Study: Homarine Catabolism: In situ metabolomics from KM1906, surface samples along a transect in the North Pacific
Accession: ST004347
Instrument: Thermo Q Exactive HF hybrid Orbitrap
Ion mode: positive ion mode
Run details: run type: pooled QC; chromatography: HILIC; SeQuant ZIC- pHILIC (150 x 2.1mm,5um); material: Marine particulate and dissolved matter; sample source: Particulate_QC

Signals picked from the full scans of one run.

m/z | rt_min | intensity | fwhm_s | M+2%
284.295 | 0.46 | 2.3e4 | 78 | -
243.055 | 0.47 | 3.8e4 | 26 | -
342.108 | 0.49 | 7.7e4 | 87 | -
126.092 | 0.49 | 2.4e4 | 68 | -
492.405 | 0.49 | 2.4e4 | 59 | -
310.061 | 0.56 | 2.4e4 | 24 | -
338.056 | 0.59 | 5.6e4 | 90 | -
125.071 | 0.61 | 2.1e5 | 6 | -
251.985 | 0.61 | 2.5e4 | 72 | -
60.058 | 0.63 | 2.8e4 | 13 | -
128.954 | 0.64 | 9.2e4 | 59 | -
294.952 | 0.64 | 4.3e4 | 85 | -
198.149 | 0.64 | 3.3e4 | 71 | -
91.051 | 0.66 | 3.3e4 | 111 | -
420.333 | 0.66 | 2.4e4 | 10 | -
145.986 | 0.69 | 3.2e4 | 89 | -
98.072 | 0.72 | 1.8e5 | 4 | -
86.061 | 0.73 | 2.0e5 | 6 | -
394.353 | 0.73 | 2.3e4 | 36 | -
112.062 | 0.76 | 2.0e5 | 10 | -
120.056 | 0.76 | 4.5e4 | 9 | -
107.061 | 0.76 | 4.4e4 | 17 | -
104.037 | 0.76 | 3.1e4 | 81 | -
96.056 | 0.78 | 5.5e4 | 10 | -
391.961 | 0.78 | 3.8e4 | 96 | -
366.373 | 0.80 | 2.4e4 | 19 | -
339.088 | 0.81 | 5.6e4 | 80 | -
85.051 | 0.81 | 3.1e4 | 13 | -
193.134 | 0.81 | 2.7e4 | 47 | -
180.102 | 0.81 | 2.5e4 | 36 | -
332.186 | 0.83 | 3.0e4 | 68 | -
154.123 | 0.83 | 2.5e4 | 68 | -
166.050 | 0.83 | 2.4e4 | 49 | -
60.058 | 0.84 | 3.2e4 | 8 | -
258.279 | 0.84 | 2.4e4 | 39 | -
198.128 | 0.86 | 3.0e4 | 94 | -
186.185 | 0.86 | 2.7e4 | 56 | -
325.081 | 0.86 | 2.6e4 | 37 | -
84.056 | 0.87 | 2.5e4 | 33 | -
112.087 | 0.90 | 2.6e4 | 41 | -
310.045 | 0.90 | 2.3e4 | 24 | -
106.053 | 0.94 | 3.8e4 | 55 | -
438.379 | 0.94 | 3.1e4 | 80 | -
218.212 | 0.94 | 2.9e4 | 76 | -
227.317 | 0.94 | 2.4e4 | 13 | -
318.300 | 0.94 | 2.4e4 | 46 | -
216.095 | 0.95 | 3.5e4 | 47 | -
227.201 | 0.95 | 2.4e4 | 48 | -
264.160 | 0.95 | 2.3e4 | 19 | -
138.092 | 0.95 | 2.3e4 | 25 | -
318.028 | 0.95 | 2.3e4 | 33 | -
199.181 | 0.97 | 4.5e4 | 123 | -
493.328 | 0.97 | 3.6e4 | 74 | -
188.128 | 0.97 | 2.9e4 | 76 | -
384.146 | 0.98 | 2.7e4 | 69 | -
227.212 | 1.01 | 4.0e4 | 127 | -
290.269 | 1.03 | 6.8e4 | 130 | -
200.968 | 1.03 | 3.9e4 | 115 | -
228.232 | 1.03 | 3.3e4 | 43 | -
172.153 | 1.03 | 3.0e4 | 73 | -
170.154 | 1.05 | 2.8e4 | 62 | -
256.166 | 1.05 | 2.3e4 | 61 | -
398.994 | 1.11 | 4.9e4 | 123 | -
340.349 | 1.12 | 3.1e4 | 65 | -
60.058 | 1.12 | 2.6e4 | 9 | -
434.162 | 1.14 | 2.4e4 | 21 | -
139.050 | 1.15 | 2.5e4 | 79 | -
294.206 | 1.17 | 3.5e4 | 70 | -
261.121 | 1.17 | 3.4e4 | 81 | -
663.454 | 1.17 | 3.0e4 | 66 | -
474.894 | 1.17 | 2.6e4 | 75 | -
366.373 | 1.17 | 2.5e4 | 27 | -
202.144 | 1.18 | 2.9e4 | 68 | -
191.164 | 1.20 | 2.4e4 | 55 | -
245.194 | 1.22 | 2.8e4 | 75 | -
188.948 | 1.22 | 2.5e4 | 37 | -
216.095 | 1.23 | 2.4e4 | 6 | -
166.966 | 1.26 | 2.5e4 | 78 | -
199.049 | 1.26 | 2.4e4 | 34 | -
216.095 | 1.32 | 3.2e4 | 8 | -
313.996 | 1.35 | 4.2e4 | 63 | -
233.915 | 1.37 | 2.3e4 | 10 | -
61.049 | 1.39 | 2.3e4 | 22 | -
335.011 | 1.40 | 1.4e5 | 6 | -
419.316 | 1.40 | 3.5e4 | 114 | -
391.074 | 1.43 | 3.4e4 | 5 | -
261.243 | 1.43 | 2.9e4 | 45 | -
312.041 | 1.45 | 4.1e4 | 54 | -
160.023 | 1.45 | 2.8e4 | 8 | -
554.176 | 1.45 | 2.4e4 | 4 | -
628.195 | 1.45 | 2.3e4 | 4 | -
112.062 | 1.46 | 1.7e5 | 17 | -
326.242 | 1.46 | 5.7e4 | 8 | -
330.174 | 1.46 | 5.4e4 | 6 | -
96.056 | 1.46 | 5.3e4 | 16 | -
93.045 | 1.46 | 2.9e4 | 82 | -
144.081 | 1.46 | 2.8e4 | 5 | -
420.332 | 1.46 | 2.7e4 | 11 | -
186.185 | 1.46 | 2.6e4 | 8 | -
84.056 | 1.46 | 2.4e4 | 7 | -
